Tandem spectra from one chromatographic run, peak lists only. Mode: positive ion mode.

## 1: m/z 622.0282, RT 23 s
622.0289;100
540.0040;12
234.9838;8
477.9852;8
331.9493;8
475.9973;6
311.9468;5
226.0449;5
413.9722;4
558.0132;4
289.9413;4
269.9354;4
272.9473;4
225.9329;4
267.9432;3
455.9831;3
457.9889;3
176.0646;3
243.9377;3
534.9798;3
334.9659;3
271.9338;3

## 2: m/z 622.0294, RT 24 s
622.0293;100
540.0117;10
477.9893;6
455.9893;5
351.9609;5
393.9725;5
309.9580;4
287.9422;4
125.9896;4
415.9659;4
246.9265;4
349.9682;3
227.9266;3
476.0101;3
558.0118;3
167.9422;3
196.0916;3
413.9864;3
228.9055;3
247.9330;3
316.1336;3
245.9399;2

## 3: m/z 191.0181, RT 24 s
132.1010;100
86.0967;47
147.0311;31
191.0141;26
99.0027;20
131.9998;16
125.9895;13
141.9618;13
133.0238;13
104.0066;12
131.8447;11
77.0030;10
105.9598;10
163.9632;10
189.0751;10
173.0928;9
146.0616;9
132.9901;8
181.0633;8
121.9679;7
174.9766;7
158.0061;7

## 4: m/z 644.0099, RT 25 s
644.0146;100
203.0552;21
149.1085;15
140.9074;15
356.0293;13
227.0593;12
528.9551;11
608.9529;11
520.0712;11
300.8940;11
325.0382;11
560.8538;10
353.0880;10
541.9337;10
254.0187;10
254.9921;10
270.9678;10
336.0143;9
398.0651;9
514.0897;9
284.9304;9
174.0476;9

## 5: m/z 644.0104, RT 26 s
644.0138;100
176.0624;45
252.0488;17
210.9319;16
270.9523;15
238.9539;14
376.9128;14
296.9330;13
372.9992;13
187.0526;12
291.9993;12
581.0062;12
282.0597;11
381.0839;11
267.0660;11
210.0524;11
283.9555;10
321.1343;10
349.8900;10
387.9388;10
523.0762;10
177.0680;9

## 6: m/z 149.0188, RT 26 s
149.0198;100
131.0487;19
116.9718;17
102.0897;16
133.0281;14
110.0090;13
105.0522;11
80.9471;11
119.0479;10
85.0477;6
146.0312;5
90.9047;4

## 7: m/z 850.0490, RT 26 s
808.0062;100
809.0026;16
850.0423;14
204.0624;11
203.0505;7
543.9733;6
234.9758;6
276.9919;6
228.9427;5
368.9683;5
775.5515;5
216.9516;5
655.9702;5
227.9299;5
267.0072;5
451.9717;5
741.3363;5
191.0329;4
347.8773;4
807.5583;4
177.0573;4
187.0547;4

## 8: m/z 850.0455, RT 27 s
808.0034;100
809.0035;31
850.0548;12
810.0130;9
431.9488;9
227.9251;8
203.0541;8
154.0840;7
247.9340;7
299.9272;7
175.9883;6
451.9514;6
250.9140;5
378.9361;5
431.0611;4
245.9339;4
257.0069;4
317.9352;4
675.9824;4
136.0554;4
164.9158;4
344.9926;4

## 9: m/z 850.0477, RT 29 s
808.0012;100
227.9304;15
809.0034;15
563.9669;8
850.0433;8
483.0052;7
809.9921;7
675.9750;7
328.9839;6
236.9641;6
613.1172;6
215.9720;5
258.9284;5
299.9265;5
300.9397;5
563.3409;5
246.9231;5
203.0432;5
302.8888;5
604.9283;5
176.9911;5
248.0371;5

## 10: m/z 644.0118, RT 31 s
644.0140;100
176.0602;23
348.0744;15
516.0226;15
394.9140;15
399.9709;13
375.9806;11
384.9383;11
510.9595;11
242.0183;11
332.0288;11
450.2052;11
232.8992;11
641.9621;11
210.0518;10
481.1006;10
211.0477;10
524.1372;10
371.9780;9
504.1122;9
345.0268;9
402.8354;8

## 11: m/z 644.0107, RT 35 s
644.0064;100
203.0611;18
210.0473;14
498.9835;12
479.9025;11
414.8687;10
98.9941;10
515.1005;9
405.0898;9
271.0767;9
391.0866;8
82.9421;8
204.0572;8
491.4297;8
513.1619;8
615.1420;8
528.8382;7
254.8154;7
465.0153;7
357.9769;7
291.9437;6
347.0008;6

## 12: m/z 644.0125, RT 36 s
644.0151;100
221.0296;21
370.0732;17
317.1317;16
281.0217;16
331.0191;15
555.0626;15
526.4518;14
363.8849;13
429.0201;13
432.7683;13
430.0133;13
402.9098;12
222.8271;12
607.1288;11
431.0952;11
374.9660;11
161.0235;10
468.0702;10
566.0193;9
338.9174;9
424.9086;9

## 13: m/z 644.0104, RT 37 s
644.0126;100
317.2086;14
381.0381;13
604.8777;11
339.0138;11
407.8527;10
351.9091;9
162.0214;9
428.0087;9
582.2157;7
619.0714;6
364.0986;6
372.0780;5
561.7294;5
210.0492;4
423.0386;4
494.1162;3

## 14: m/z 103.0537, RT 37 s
103.0530;100
84.9587;25
77.0359;10

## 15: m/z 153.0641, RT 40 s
153.0663;100
124.0900;20
150.0046;17
126.0671;13
136.0400;12
137.0516;11
135.0511;10
135.9454;10
134.9288;9
107.0506;7
91.0331;7

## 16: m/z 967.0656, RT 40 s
922.0118;100
923.0045;38
789.9920;17
207.0564;13
575.9752;12
248.9117;11
341.9307;11
782.0185;10
319.9264;10
619.8800;10
308.8555;10
327.9178;10
401.8748;10
528.8248;10
645.9742;10
350.9605;9
472.7596;9
473.9504;9
565.9947;9
700.7405;9
518.9726;8
807.9998;8

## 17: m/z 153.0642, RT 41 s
153.0649;100
95.0471;14
136.0410;14
111.0770;12
113.9687;12
94.0359;10
133.9480;9
116.9254;9
109.0995;7
125.0418;6
92.0464;5
108.0440;3

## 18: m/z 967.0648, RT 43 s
922.0068;100
923.0052;33
247.9310;16
790.0116;12
227.9257;11
222.9612;11
431.0882;11
943.9543;10
166.0271;9
708.3635;9
324.9280;9
413.9366;8
248.9284;8
251.9229;8
854.6243;8
922.1407;8
339.9396;8
238.9663;7
675.7050;7
749.8579;7
439.9041;7
292.0691;6

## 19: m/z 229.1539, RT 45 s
229.1527;100
84.9585;12
89.0592;12
205.9912;11
159.0739;10
97.9902;10
141.9582;9
203.8627;9
117.0102;8
128.9637;8
167.1056;8
208.9616;7

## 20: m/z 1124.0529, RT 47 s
203.0508;100
943.9901;84
944.9774;32
800.2829;13
1053.6383;13
1100.0209;12
492.4161;12
789.9860;12
192.0683;11
82.9446;11
202.9799;10
207.0810;10
475.9625;10
763.8279;10
191.0757;10
205.1310;9
574.0743;9
1005.9698;9
200.0748;9
882.9818;8
205.0489;8
410.0592;8

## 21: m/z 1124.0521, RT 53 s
203.0540;100
943.9812;76
209.0927;26
541.8461;18
1085.0563;18
789.6808;15
877.7263;14
1039.9406;13
172.9838;12
919.7636;12
218.0193;12
663.1116;12
169.0836;11
991.9286;11
1023.2147;11
678.9618;11
160.0700;10
174.0555;10
192.0670;10
902.2449;10
207.0986;10
923.0518;10

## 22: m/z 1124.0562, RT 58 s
203.0506;100
944.0014;78
209.0925;24
921.9973;20
374.3154;16
535.8789;16
218.9715;16
192.0604;13
276.8925;13
922.9976;13
789.8465;13
991.0754;13
781.6031;13
845.9500;13
995.9791;12
1030.7056;12
711.9760;11
211.1287;11
1050.0013;11
200.0693;10
692.5966;10
968.0789;10

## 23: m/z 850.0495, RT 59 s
808.0006;100
850.0386;18
808.9963;16
236.9608;11
810.0173;8
246.9167;7
248.9158;7
243.9384;6
164.9588;6
807.8993;5
553.0140;5
319.9340;5
185.9519;5
237.9770;5
411.9344;5
649.0361;5
247.9302;4
358.9468;4
676.9697;4
807.6271;4
259.0244;4
383.8523;4

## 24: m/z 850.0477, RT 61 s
808.0037;100
850.0463;20
675.9667;12
210.0452;10
809.0077;8
339.9390;7
299.9346;6
391.9402;5
348.8618;5
236.9605;5
808.9607;4
560.4119;4
229.0658;4
520.0646;4
536.8160;4
404.9410;4
524.9293;4
175.9917;4
248.9196;4
418.9581;4
810.0139;4
257.9464;4

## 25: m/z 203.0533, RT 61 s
159.9685;100
141.9587;76
84.9596;55
97.9671;32
136.9512;31
179.0041;23
118.9436;21
161.0062;20
145.0189;17
142.9928;15
181.0383;15
176.9825;14
163.0327;13
158.9718;12
155.0647;11
160.9731;11
98.9868;11
108.9541;10
102.9483;9
154.9658;9
185.0750;9
113.9622;9

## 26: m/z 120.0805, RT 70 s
120.0788;100
79.0741;13
103.1150;8
118.0665;8

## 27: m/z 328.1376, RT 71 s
310.1286;100
328.1337;32
236.0139;19
259.0415;17
264.1315;16
161.0709;15
130.0681;14
245.0275;14
170.9614;13
244.8922;13
237.9205;13
184.0750;12
206.9995;12
165.0512;11
270.9631;11
292.1202;11
311.1295;11
212.8609;10
213.0242;10
292.0940;9
269.1435;8
312.9688;7

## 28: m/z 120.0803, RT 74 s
120.0813;100
103.1118;12
93.0688;9

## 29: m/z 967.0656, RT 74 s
922.0150;100
923.0214;22
193.8846;16
129.9348;14
518.6249;14
650.9282;13
561.9552;12
769.8533;11
883.5871;11
299.9540;11
790.9941;11
212.9149;10
504.8600;10
688.6125;10
923.5217;10
410.7242;10
790.0087;10
513.1052;9
856.2535;9
585.8395;8
355.7426;8
653.3171;8

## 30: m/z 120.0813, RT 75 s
120.0816;100
106.0326;9
103.1123;9
105.0397;8
96.9926;7
103.0544;7

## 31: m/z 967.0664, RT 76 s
922.0071;100
923.0117;38
789.9871;17
229.9169;16
924.0225;16
517.9700;16
431.9493;15
432.9361;14
668.7328;14
431.9908;13
589.3937;11
250.9105;11
775.3044;11
190.0540;11
402.7569;11
637.9681;11
832.4008;10
310.0450;10
528.0670;10
687.6285;10
892.1242;10
449.9410;9

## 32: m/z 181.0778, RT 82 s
181.0748;100
159.9690;70
141.9591;44
97.9701;32
157.9713;19
131.9714;17
118.9437;17
153.0687;15
157.0260;13
177.9853;13
163.9683;10
177.0549;10
83.9499;9
113.9619;8
139.9577;8
100.9344;8
93.0704;8
78.9865;7
91.0525;7
138.0666;5
159.9202;5
132.0615;4

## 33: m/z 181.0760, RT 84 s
141.9580;100
138.0653;56
159.9719;53
97.9686;16
113.9678;14
157.9733;10
137.0661;10
177.9854;9
148.9796;9
156.1360;9
82.0160;9
149.0611;7
106.9406;7
123.0414;6
155.0673;5
96.9725;3

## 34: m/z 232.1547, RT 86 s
232.1555;100
85.0275;56
188.0671;17
223.0507;17
190.9817;15
162.9673;15
171.0640;14
117.9579;14
215.0459;13
173.0793;11
148.9168;11
207.9705;11
207.9989;11
163.0288;10
190.9617;10
116.0476;10
130.0842;9
181.0305;9
162.0040;9
124.0882;6

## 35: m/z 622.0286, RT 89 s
622.0280;100
205.0972;22
188.0705;9
540.0063;7
477.9896;4
274.9370;3
287.9492;3
413.9764;2
476.0119;2
229.9175;2
146.0568;2
247.9281;2
455.9952;2
269.9370;2
245.9385;2
289.9503;2
331.9552;2
558.0005;2
311.9514;2
393.9643;2
206.1003;2
185.9478;2

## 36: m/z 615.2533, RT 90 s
205.0998;100
188.0703;74
189.0711;32
146.0599;31
174.1118;22
113.0724;14
224.0968;12
202.1044;11
210.0520;11
206.1083;11
222.0017;11
603.1888;10
316.0598;9
527.1127;9
231.8643;9
280.0653;9
442.9643;8
270.8853;8
458.9885;8
429.4713;7
279.0584;7
134.9606;7

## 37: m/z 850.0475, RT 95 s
808.0003;100
850.0401;16
267.9951;13
175.0324;11
319.9312;9
808.9945;8
340.9230;7
383.0255;6
641.0702;6
497.9948;6
657.0878;6
320.9265;5
808.2371;5
299.9241;5
305.0101;5
337.9698;5
405.0276;5
611.0293;5
675.9716;5
580.9952;5
627.9828;5
249.0641;5

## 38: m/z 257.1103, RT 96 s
257.1102;100
251.0436;19
196.0937;13
194.0174;11
233.0339;9
205.0364;9
219.0443;8
207.0532;6
139.0088;6
203.9382;6
198.1118;6
202.0998;6
128.9452;6
170.0025;5
156.9969;5
161.0164;5
239.9035;5
153.0085;5
103.0745;5
126.0527;5
236.0446;5
217.9850;4

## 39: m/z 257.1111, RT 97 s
257.1109;100
233.0314;14
251.0428;11
84.9587;6
84.0452;5
159.0385;4
125.9349;4
173.1522;4
196.0994;4
221.0216;4
188.0580;3
140.9657;3
205.0368;3
212.1419;3
215.0275;3
195.0542;3
195.1237;3
239.1515;3
251.0172;2
217.0310;2
84.0061;2
145.0127;2

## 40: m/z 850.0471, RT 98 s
807.9991;100
809.0084;16
245.9358;16
850.0480;16
675.9830;14
204.0854;10
497.9944;10
227.9237;9
451.9525;8
258.9603;7
563.9576;7
175.0382;7
411.9353;7
620.1385;7
810.0259;6
570.9304;6
806.0576;6
260.9590;6
446.0661;6
580.9720;6
174.0006;6
212.9107;6

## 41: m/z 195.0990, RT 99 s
195.1004;100
150.0886;9
177.1329;7
191.0038;7
89.0590;6
122.0011;6
149.0583;6
136.0362;6
167.0309;5
102.9478;5
113.9612;5
177.0524;4
135.0435;4

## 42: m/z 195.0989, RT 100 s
195.1017;100
135.0434;6
137.0589;5
138.0648;4
167.0599;4
148.9765;4
177.1223;3
156.0125;3
148.1214;3
153.0604;3
146.9931;3
107.0474;3
170.9418;3
80.9211;2
147.9834;2
188.9705;2
164.9810;2
144.9871;2

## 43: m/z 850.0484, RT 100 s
808.0029;100
850.0417;22
808.9969;12
451.9608;6
297.9272;6
676.0018;6
248.9169;5
204.0532;4
225.9357;4
319.9314;4
234.9678;4
245.0775;4
299.9192;4
543.9541;4
595.0864;4
207.1127;4
227.9289;4
245.9380;4
579.0065;4
589.1252;4
675.9520;3
768.0603;3

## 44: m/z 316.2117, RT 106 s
316.2151;100
102.0924;40
257.2327;31
193.1419;20
198.1284;19
196.1147;18
124.1210;15
129.1144;15
203.0107;14
251.0520;14
197.0798;14
231.9754;14
134.0649;13
230.0309;13
203.0569;13
214.9210;13
239.0868;13
123.1158;12
128.1031;12
165.0709;12
314.2172;12
105.0322;12

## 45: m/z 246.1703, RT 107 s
246.1711;100
85.0285;35
187.0934;11
131.9254;5
203.9679;4
124.0876;4
144.0991;4
145.0153;4
174.0820;4
221.8998;4
184.9749;3
243.9215;3
146.0589;3
134.0294;3
179.0005;3
134.9548;3
155.0668;2
178.9659;2
210.0443;2
222.9919;2
187.1694;2

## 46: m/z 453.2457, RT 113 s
120.0806;100
453.2465;97
233.1625;71
261.1668;55
262.9936;24
332.2040;23
243.1486;22
225.1409;21
86.0969;18
418.0641;18
169.0648;17
234.1666;17
323.1724;16
101.0694;15
155.1057;15
177.0535;15
122.0883;14
205.1733;14
444.2443;14
146.0863;14
379.7161;13
169.9910;13

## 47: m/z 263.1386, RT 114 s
263.1413;100
182.0519;11
169.0890;10
227.1230;10
130.0522;10
166.0865;10
221.9255;9
145.0620;9
207.0631;9
167.1296;8
204.9956;8
176.9303;7
245.1091;6
223.0882;5

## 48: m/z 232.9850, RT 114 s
232.9862;100
125.9837;15
107.0680;12
217.1043;11
153.0287;10
82.0261;8
150.9716;8
208.9784;8
150.9333;7
173.9395;7
230.0078;7
84.9581;7
129.0239;5
185.1288;5
201.9639;5
216.0322;5
144.9541;4

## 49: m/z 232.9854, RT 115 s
232.9846;100
181.0371;25
125.9889;24
212.0788;15
153.0284;14
105.0662;12
188.0786;12
84.9581;11
215.1371;9
205.0695;9
155.0701;9
98.9897;9
147.0334;9
215.0840;9
108.0886;8
143.9913;7

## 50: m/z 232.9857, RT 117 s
232.9854;100
153.0294;19
105.0692;12
148.0558;12
177.0172;11
163.0065;10
229.0058;10
158.9280;9
143.9858;9
225.0663;8
212.9357;7
85.9596;6
192.9554;6
170.0413;6
210.9960;6
214.1907;6
223.0881;5

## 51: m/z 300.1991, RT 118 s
300.2002;100
202.1064;35
193.1477;35
216.1241;31
145.0536;31
143.0923;28
123.1140;27
105.1394;26
159.0684;18
245.1541;17
163.0804;15
227.1381;15
194.1342;15
250.1537;15
143.0078;12
213.0322;12
216.0134;12
261.0868;12
131.0566;11
208.9820;11
271.0512;11
271.1664;10

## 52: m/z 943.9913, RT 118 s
943.9946;100
232.9809;21
237.1144;7
929.9740;5
900.1045;5
141.1030;5
389.2130;5
374.1326;5
195.0949;4
612.4284;4
853.4461;4
713.5541;4
506.0697;4
570.0412;4
521.0463;4
548.0035;4
657.3693;4
940.9698;4
238.0763;4
715.3370;4
810.9267;4
207.0971;3

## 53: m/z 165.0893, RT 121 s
165.0903;100
143.9977;11
107.0618;10
84.9576;9
137.0926;8

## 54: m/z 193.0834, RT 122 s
193.0857;100
170.9744;26
135.0075;23
146.0626;20
148.0292;20
108.9856;19
134.0577;19
132.0015;18
175.0728;18
132.8928;17
80.9892;17
188.9248;16
164.0676;13
168.9492;13
135.0402;13
186.9560;12
150.9392;12
126.9960;10
168.0261;8
148.1064;5

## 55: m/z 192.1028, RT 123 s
192.1016;100
146.0601;19
150.0936;16
102.9682;12
163.1166;12
132.0459;10
168.9452;9
121.0580;8
150.0114;8
166.9552;8
168.9748;8
139.0341;6
184.9574;3

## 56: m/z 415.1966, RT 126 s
132.1006;100
219.1314;81
86.0956;46
406.1920;22
132.0819;16
296.1497;16
306.1178;16
324.1438;15
372.2233;14
220.1366;14
199.0875;13
406.6810;12
89.0605;12
181.8628;12
413.2623;12
168.0779;11
181.9760;11
303.8945;11
371.0743;11
397.1887;11
110.0701;11
131.0761;11

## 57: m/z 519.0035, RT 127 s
498.4907;100
507.4995;62
247.0343;22
269.9308;21
453.5007;20
253.1410;18
271.1103;18
301.0699;18
363.0580;18
228.8710;18
225.9949;16
266.8304;16
293.2144;16
409.1502;16
238.9250;14
433.9360;14
442.2016;14
187.0646;14
209.0203;13
346.9381;13
229.9238;13
376.9887;12

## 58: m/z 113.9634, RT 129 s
113.9641;100
97.9308;9

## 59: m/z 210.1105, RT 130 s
210.1116;100
127.0008;7
186.9415;6
186.9655;5
147.9893;5
194.1316;4
125.0014;4
186.9984;4
144.9560;3
167.0538;3
126.1568;3
133.9841;3
156.0131;3
167.0307;3
167.9760;3
175.1484;3
177.0427;3
146.9944;3
169.0030;3
113.9646;3
174.8764;2
192.1047;2

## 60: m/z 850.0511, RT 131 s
808.0055;100
675.9886;16
850.0430;10
175.9862;9
809.0017;8
807.9399;7
532.8823;5
427.4035;5
516.2999;5
541.2505;5
655.9667;5
482.0201;5
296.9224;5
523.9641;4
245.9450;4
236.9590;4
246.9185;4
580.4447;4
676.0916;4
364.9589;4
601.5998;4
246.9689;4

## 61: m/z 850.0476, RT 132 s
807.9985;100
850.0516;32
808.9969;18
807.9226;9
675.9780;9
227.9222;6
135.0955;5
410.7994;5
447.0115;5
842.6266;5
449.3773;5
319.9361;5
543.9539;5
740.4192;5
342.9670;5
430.9386;5
726.5999;5
247.9127;4
309.9680;4
451.9492;4
381.9249;4
615.2833;4

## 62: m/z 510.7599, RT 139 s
263.1040;100
235.1082;98
376.1877;49
510.7638;49
445.2559;46
379.7143;36
120.0815;28
447.2199;19
175.1206;17
173.0889;17
175.0839;16
380.2206;15
190.0836;13
217.1008;12
509.2229;12
86.0972;11
116.0744;11
172.0731;10
236.1143;9
265.1071;8
479.0929;8
341.1565;8

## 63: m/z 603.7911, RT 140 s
603.7902;100
120.0803;22
445.2511;17
574.3002;15
169.0611;13
421.1698;10
302.0974;10
284.0855;10
562.2560;7
175.1204;7
403.1660;6
563.2538;6
575.3071;6
544.2354;6
86.0950;5
516.2507;5
263.1065;4
235.1040;4
271.1434;4
595.2733;4
256.0974;4
453.7395;4

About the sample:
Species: Homo sapiens
Mass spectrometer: maXis 4G
Preparation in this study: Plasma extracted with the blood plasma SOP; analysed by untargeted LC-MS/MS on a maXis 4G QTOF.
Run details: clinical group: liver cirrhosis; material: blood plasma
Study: Nobel twin study blood plasma
MassIVE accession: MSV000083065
